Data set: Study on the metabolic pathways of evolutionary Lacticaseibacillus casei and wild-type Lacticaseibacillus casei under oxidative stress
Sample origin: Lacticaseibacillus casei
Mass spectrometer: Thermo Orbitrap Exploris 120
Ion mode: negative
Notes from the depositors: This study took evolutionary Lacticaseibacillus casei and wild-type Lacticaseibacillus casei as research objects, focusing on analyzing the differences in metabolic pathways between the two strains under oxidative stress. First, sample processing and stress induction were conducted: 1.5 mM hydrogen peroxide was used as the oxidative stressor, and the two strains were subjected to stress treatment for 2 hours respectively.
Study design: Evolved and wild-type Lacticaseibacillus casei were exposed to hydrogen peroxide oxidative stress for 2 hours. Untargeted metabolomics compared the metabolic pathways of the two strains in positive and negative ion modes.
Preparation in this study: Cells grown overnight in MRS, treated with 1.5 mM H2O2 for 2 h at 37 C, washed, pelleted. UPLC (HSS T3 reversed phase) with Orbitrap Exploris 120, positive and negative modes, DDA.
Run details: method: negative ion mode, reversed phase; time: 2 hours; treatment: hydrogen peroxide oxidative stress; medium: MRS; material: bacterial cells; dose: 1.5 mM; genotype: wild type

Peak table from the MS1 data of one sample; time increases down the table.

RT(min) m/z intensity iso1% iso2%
1.14 648.135 1.6e6 - -
1.14 335.146 1.3e6 15 -
1.14 187.025 1.2e6 - -
1.14 630.131 1.1e6 - -
1.14 701.274 9.5e5 - -
1.14 818.245 9.4e5 45 -
1.14 485.200 7.8e5 - -
1.14 596.171 6.8e5 - -
1.14 460.150 5.6e5 36 -
1.14 360.141 5.3e5 - -
1.14 709.252 4.8e5 - -
1.15 653.181 3.0e6 24 -
1.15 365.052 2.7e6 16 -
1.15 633.125 1.9e6 28 -
1.15 639.322 1.7e6 32 -
1.15 571.131 1.6e6 - -
1.15 257.028 1.6e6 - -
1.15 803.234 9.5e5 35 -
1.15 142.051 7.0e5 - -
1.15 828.302 5.6e5 46 -
1.15 642.275 4.3e5 - -
1.15 270.146 4.2e5 - -
1.15 256.094 2.9e6 11 -
1.15 365.040 2.5e6 - -
1.15 415.110 1.9e6 13 -
1.15 246.062 1.8e6 - -
1.15 396.116 1.8e6 16 -
1.15 357.105 1.6e6 - -
1.15 337.044 1.6e6 - -
1.15 415.147 1.5e6 - -
1.15 260.023 1.2e6 - -
1.15 273.073 1.0e6 - -
1.15 586.248 9.1e5 - -
1.15 407.082 7.8e5 - -
1.15 135.032 7.4e5 - -
1.15 174.077 6.7e5 - -
1.15 214.996 6.5e5 - -
1.15 216.944 6.3e5 - -
1.15 447.137 5.9e5 - -
1.15 393.188 5.3e5 - -
1.15 334.081 5.3e5 - -
1.15 573.130 5.0e5 - -
1.15 228.051 5.0e5 - -
1.15 288.965 4.8e5 - -
1.15 374.120 4.6e5 - -
1.16 227.067 8.5e5 - -
1.16 512.211 6.6e5 - -
1.16 297.083 6.3e5 - -
1.16 398.132 5.7e5 - -
1.16 366.130 4.9e5 - -
1.16 467.153 1.7e6 17 -
1.16 542.222 9.6e5 - -
1.16 315.167 9.0e5 - -
1.16 335.062 4.2e5 - -
1.16 410.167 3.4e6 - -
1.16 560.220 3.3e6 31 -
1.16 345.178 1.9e6 19 -
1.16 218.067 1.6e6 11 -
1.16 317.099 1.3e6 - -
1.16 372.105 1.0e6 - -
1.17 235.072 2.5e6 14 -
1.17 200.076 1.6e6 - -
1.17 88.040 9.5e5 - -
1.17 213.088 9.2e5 - -
1.17 345.141 6.8e5 - -
1.17 460.169 6.2e5 - -
1.17 310.114 5.4e5 - -
1.17 297.049 5.2e5 - -
1.17 335.092 4.5e5 - -
1.17 286.189 4.4e5 - -
1.17 780.284 9.2e5 44 -
1.17 538.261 8.5e5 - -
1.17 524.247 7.7e5 - -
1.17 403.129 6.8e5 - -
1.17 537.278 5.7e5 - -
1.17 298.152 5.4e5 - -
1.17 537.079 4.4e5 - -
1.17 549.242 4.2e5 - -
1.18 390.106 1.8e6 21 -
1.18 103.040 9.3e5 - -
1.18 453.210 9.0e5 26 -
1.18 639.205 6.6e5 - -
1.18 362.147 5.8e5 - -
1.18 214.109 5.5e5 - -
1.18 470.188 5.3e5 - -
1.18 601.210 5.1e5 - -
1.18 607.269 4.8e5 - -
1.18 492.220 3.4e6 22 7
1.18 252.147 1.7e6 14 -
1.18 244.119 1.6e6 - -
1.18 91.004 1.5e6 - -
1.18 360.128 1.1e6 - -
1.18 392.065 1.0e6 - -
1.18 232.119 9.9e5 - -
1.18 530.235 7.6e5 31 -
1.18 315.204 7.0e5 - -
1.18 958.376 6.7e5 52 -
1.18 594.299 5.0e5 - -
1.18 270.110 4.9e5 - -
1.18 382.036 4.2e5 - -
1.19 472.204 2.1e6 24 -
1.19 288.157 1.0e6 - -
1.19 379.136 9.1e5 - -
1.19 421.183 8.5e5 - -
1.19 382.136 8.0e5 - -
1.19 274.130 7.6e5 - -
1.19 191.056 7.0e5 - -
1.19 228.099 6.7e5 - -
1.19 160.062 6.4e5 - -
1.19 399.152 5.8e5 - -
1.19 216.088 4.9e5 - -
1.19 430.194 4.8e5 - -
1.19 251.104 4.4e5 - -
1.19 258.146 2.9e6 18 -
1.19 298.070 1.7e6 - -
1.19 300.120 1.2e6 18 -
1.19 190.072 1.2e6 - -
1.19 330.131 1.1e6 - -
1.19 286.104 8.0e5 - -
1.19 526.300 8.0e5 - -
1.19 605.759 7.0e5 51 -
1.19 217.047 6.2e5 - -
1.19 125.024 4.9e5 - -
1.19 337.128 4.2e5 - -
1.20 195.051 1.3e6 - -
1.20 685.280 1.1e6 - -
1.20 400.184 1.0e6 18 -
1.20 552.277 1.0e6 28 -
1.20 200.056 8.8e5 - -
1.20 165.041 8.3e5 - -
1.20 188.057 7.9e5 - -
1.20 616.246 7.5e5 40 -
1.20 407.167 7.4e5 - -
1.20 310.151 6.8e5 - -
1.20 477.154 5.7e5 - -
1.20 279.039 5.4e5 - -
1.20 262.130 5.1e5 - -
1.20 361.107 1.9e6 17 -
1.20 308.099 1.6e6 - -
1.20 355.136 1.2e6 - -
1.20 302.136 1.1e6 - -
1.20 375.026 9.7e5 21 -
1.20 288.120 9.5e5 - -
1.20 284.026 9.4e5 - -
1.20 680.349 9.3e5 35 -
1.20 324.094 6.4e5 - -
1.20 226.065 6.2e5 - -
1.20 391.165 5.8e5 - -
1.20 369.115 4.9e5 - -
1.20 186.041 4.9e5 - -
1.20 172.098 4.5e5 - -
1.21 277.033 7.7e5 - -
1.21 406.105 5.9e5 - -
1.21 384.189 5.8e5 - -
1.21 491.194 5.6e5 28 -
1.21 100.004 5.4e5 - -
1.21 316.115 4.9e5 - -
1.21 303.083 4.5e5 - -
1.21 258.109 4.2e5 - -
1.21 144.030 2.8e6 - -
1.21 346.162 1.6e6 18 -
1.21 358.125 1.5e6 20 -
1.21 437.178 9.4e5 - -
1.21 265.989 7.8e5 - -
1.21 174.956 7.6e5 - -
1.21 159.030 6.2e5 - -
1.21 712.291 6.1e5 34 -
1.21 686.283 5.6e5 - -
1.22 746.358 6.5e5 53 -
1.22 363.107 6.3e5 - -
1.22 471.221 6.2e5 - -
1.22 294.121 5.4e5 - -
1.22 649.743 5.1e5 30 -
1.22 454.193 1.7e6 26 -
1.22 180.059 8.7e5 - -
1.22 699.296 6.8e5 - -
1.22 338.183 4.9e5 - -
1.22 346.125 4.8e5 - -
1.22 360.099 4.2e5 - -
1.23 414.199 6.4e5 - -
1.23 99.045 5.6e5 - -
1.23 89.021 1.1e6 - -
1.23 543.206 1.0e6 28 -
1.23 331.162 8.4e5 - -
1.23 299.115 6.8e5 - -
1.23 159.041 4.1e5 - -
1.24 387.188 1.6e6 16 -
1.24 327.131 9.3e5 15 -
1.24 304.151 1.7e6 18 -
1.24 485.237 1.6e6 25 -
1.24 89.021 8.6e5 - -
1.24 611.243 6.9e5 - -
1.25 344.098 4.4e5 - -
1.25 230.115 2.1e6 10 -
1.26 235.072 3.3e6 14 -
1.26 203.104 8.3e5 - -
1.27 201.088 1.2e6 12 -
1.27 318.131 8.5e5 - -
1.27 415.147 1.1e6 - -
1.27 228.099 9.4e5 - -
